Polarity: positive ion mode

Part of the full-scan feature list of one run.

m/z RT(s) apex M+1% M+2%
532.889 150 1.2e4 81 -
400.171 150 6.2e3 - -
703.427 150 4.0e3 - -
790.847 150 3.7e3 - -
670.305 150 3.7e3 - -
222.147 150 3.5e3 - -
465.234 150 8.7e3 - -
371.194 150 6.2e3 - -
352.218 151 2.3e4 41 -
451.750 151 1.4e4 - -
518.768 151 5.4e3 - -
314.153 151 4.3e3 - -
470.724 151 3.6e3 - -
198.939 151 2.1e4 - -
318.877 151 1.4e4 - -
188.919 151 1.4e4 - -
429.254 151 1.1e4 - -
273.955 151 8.1e3 - -
120.080 151 5.6e3 - -
302.928 151 4.2e3 - -
229.142 151 4.0e3 - -
216.951 151 3.7e3 - -
364.187 151 8.4e3 - -
443.575 151 3.9e3 69 -
488.283 152 1.1e4 - -
617.320 152 9.6e3 28 -
393.428 152 9.0e3 - -
795.326 152 6.2e3 45 -
528.554 152 6.0e3 66 -
531.227 152 5.7e3 - -
552.605 152 5.3e3 - -
541.204 152 5.2e3 - -
543.541 152 5.1e3 66 -
398.421 152 4.7e3 - -
396.670 152 4.6e3 - -
395.236 152 4.6e3 - -
552.949 152 4.5e3 - -
411.649 152 4.4e3 - -
622.289 152 4.3e3 47 -
842.380 152 4.3e3 - -
304.164 152 3.4e3 - -
517.910 152 2.3e4 90 -
535.881 152 2.0e4 77 -
784.345 152 1.9e4 47 -
402.166 152 1.7e4 34 -
490.211 152 1.5e4 66 -
402.413 152 1.3e4 - -
388.683 152 1.1e4 - -
530.557 152 1.1e4 - -
776.358 152 1.1e4 84 -
388.935 152 1.0e4 36 -
417.245 152 7.4e3 - -
548.530 152 7.0e3 87 -
803.815 152 6.1e3 - -
504.587 152 4.7e3 - -
400.130 152 3.9e3 - -
504.914 152 3.9e3 - -
398.669 152 3.8e3 - -
295.129 152 3.5e3 - -
761.311 152 3.4e3 - -
521.265 152 8.9e3 - -
437.754 152 7.2e3 53 -
614.284 152 4.3e3 - -
409.524 153 1.5e4 61 -
820.904 153 1.2e4 89 -
130.160 153 1.1e4 - -
307.394 153 8.0e3 - -
839.874 153 5.4e3 - -
304.821 153 4.6e3 - -
263.138 153 4.4e3 - -
147.035 153 4.2e3 - -
450.266 153 3.8e3 - -
195.088 153 3.4e3 - -
422.171 153 3.3e3 - -
307.902 153 3.3e3 - -
560.257 153 1.4e4 94 -
507.285 153 1.0e4 50 -
656.327 153 7.5e3 62 -
402.272 153 6.8e3 - -
602.385 153 4.7e3 - -
471.219 153 4.5e3 - -
366.215 153 4.2e3 - -
831.891 153 4.0e3 89 -
547.604 153 3.9e3 84 -
572.904 153 3.6e3 86 -
320.672 153 3.5e3 - -
344.227 153 2.0e4 16 -
301.697 153 1.4e4 34 -
547.281 153 5.3e3 - -
365.152 153 4.9e3 - -
333.805 153 4.3e3 - -
372.722 153 3.3e3 - -
481.222 154 2.2e4 49 -
290.945 154 5.2e3 - -
653.322 154 1.0e4 - -
378.164 154 7.3e3 - -
232.930 154 5.3e3 - -
346.141 154 5.0e3 - -
519.247 154 4.8e3 53 -
378.492 154 3.9e3 - -
654.335 154 3.5e3 - -
547.765 154 2.0e4 56 -
463.912 154 1.6e4 69 -
272.936 154 7.3e3 - -
167.549 154 5.0e3 - -
544.688 154 4.8e3 - -
218.977 154 4.3e3 - -
328.650 154 4.2e3 - -
618.339 154 3.6e3 - -
476.558 154 3.3e3 68 -
255.945 155 1.2e4 - -
526.296 155 8.3e3 - -
526.049 155 7.2e3 - -
610.794 155 6.6e3 79 -
273.955 155 5.9e3 - -
526.544 155 5.0e3 - -
176.555 155 4.4e3 - -
695.356 155 4.3e3 92 -
544.885 155 3.7e3 - -
544.494 155 3.3e3 - -
559.355 155 8.3e3 - -
272.933 155 7.2e3 - -
491.752 155 7.0e3 59 -
443.258 155 4.0e3 - -
434.247 155 3.7e3 - -
386.733 155 8.2e3 - -
232.927 155 5.5e3 - -
126.991 155 4.8e3 - -
602.247 155 4.7e3 - -
401.836 156 1.2e4 57 -
471.597 156 1.2e4 81 -
345.200 156 8.9e3 50 -
218.151 156 6.6e3 - -
461.267 156 6.1e3 - -
382.507 156 3.6e3 - -
554.287 156 1.6e4 64 -
452.732 156 6.5e3 - -
709.652 156 2.2e4 44 -
827.756 156 1.6e4 - -
834.409 156 1.5e4 - -
715.507 156 9.6e3 - -
456.233 156 8.7e3 48 -
834.910 156 6.5e3 - -
679.210 156 5.2e3 - -
237.002 156 5.0e3 - -
679.064 156 4.9e3 - -
770.736 156 4.1e3 - -
591.771 156 4.1e3 64 -
695.077 156 3.9e3 - -
453.225 156 3.7e3 86 -
792.242 156 3.7e3 - -
831.906 156 3.5e3 - -
678.927 156 3.4e3 - -
831.744 156 3.3e3 104 -
715.077 156 3.3e3 - -
710.510 156 2.1e4 - -
671.777 156 1.8e4 70 -
621.198 156 1.8e4 - -
993.698 156 1.5e4 - -
993.505 156 1.5e4 - -
828.757 156 1.4e4 - -
993.904 156 1.2e4 - -
834.575 156 1.1e4 - -
715.356 156 1.1e4 - -
993.302 156 1.0e4 - -
834.243 156 1.0e4 129 -
834.740 156 9.3e3 - -
621.069 156 7.8e3 - -
715.216 156 7.0e3 - -
715.647 156 6.6e3 - -
690.753 156 6.5e3 - -
621.824 156 6.5e3 - -
336.393 156 6.2e3 - -
994.107 156 6.0e3 - -
715.783 156 5.4e3 - -
207.149 156 4.6e3 - -
834.079 156 4.2e3 - -
993.104 156 4.1e3 - -
835.080 156 3.8e3 - -
357.176 156 3.8e3 - -
660.919 156 3.8e3 - -
569.787 156 3.6e3 58 -
473.485 156 3.4e3 - -
692.359 156 3.3e3 - -
621.578 157 2.0e4 - -
460.842 157 1.3e4 65 -
653.065 157 9.0e3 40 -
443.752 157 8.9e3 52 -
516.290 157 8.5e3 60 -
663.796 157 8.4e3 37 -
435.539 157 6.2e3 66 -
443.529 157 5.9e3 55 -
236.999 157 4.8e3 - -
682.768 157 4.3e3 72 -
345.880 157 4.2e3 - -
336.647 157 4.2e3 - -
453.512 157 4.1e3 - -
365.154 157 4.1e3 - -
624.309 157 3.5e3 - -
694.927 157 3.5e3 - -
